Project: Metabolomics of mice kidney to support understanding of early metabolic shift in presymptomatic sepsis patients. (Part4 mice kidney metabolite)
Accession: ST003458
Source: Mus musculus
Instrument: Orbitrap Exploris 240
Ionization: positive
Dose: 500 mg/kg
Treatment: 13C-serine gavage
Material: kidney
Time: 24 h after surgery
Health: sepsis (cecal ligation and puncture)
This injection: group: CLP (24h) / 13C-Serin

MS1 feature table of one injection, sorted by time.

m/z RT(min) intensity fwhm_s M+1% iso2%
353.171 5.58 1.8e6 3 20 -
172.088 5.58 1.1e6 3 - -
266.011 5.58 1.1e6 3 11 -
375.224 5.58 1.0e6 4 - -
584.288 5.58 1.0e6 3 60 -
76.039 5.58 9.9e5 3 - -
355.177 5.58 9.3e5 3 - -
142.086 5.58 9.3e5 3 - -
502.324 5.58 6.5e5 3 - -
78.046 5.58 5.9e5 3 - -
349.154 5.58 5.7e5 3 - -
71.049 5.58 5.6e5 3 - -
143.090 5.58 4.9e5 3 - -
226.048 5.58 4.3e5 3 - -
437.215 5.58 4.3e5 3 - -
158.081 5.59 1.2e6 3 - -
194.067 5.59 1.0e6 3 - -
246.145 5.59 8.1e5 3 - -
361.245 5.59 6.3e5 3 - -
452.740 5.59 5.9e5 3 24 -
410.192 5.59 5.9e5 3 - -
140.071 5.59 5.9e5 3 - -
298.150 5.59 5.7e5 3 - -
150.058 5.59 5.3e5 3 - -
247.111 5.59 5.0e5 19 - -
185.128 5.59 4.7e5 3 - -
373.257 5.59 4.4e5 3 - -
418.753 5.59 4.4e5 3 - -
608.320 5.60 1.9e6 3 71 -
643.391 5.60 1.8e6 3 74 -
417.246 5.60 1.1e6 4 17 -
326.110 5.60 9.3e5 3 - -
232.118 5.60 8.6e5 3 - -
555.307 5.60 7.2e5 3 62 -
429.263 5.60 7.1e5 2 86 -
329.218 5.60 5.9e5 4 37 -
322.681 5.60 5.6e5 3 - -
393.250 5.60 4.7e5 3 - -
418.230 5.62 2.7e6 3 - -
288.192 5.62 1.5e6 3 - -
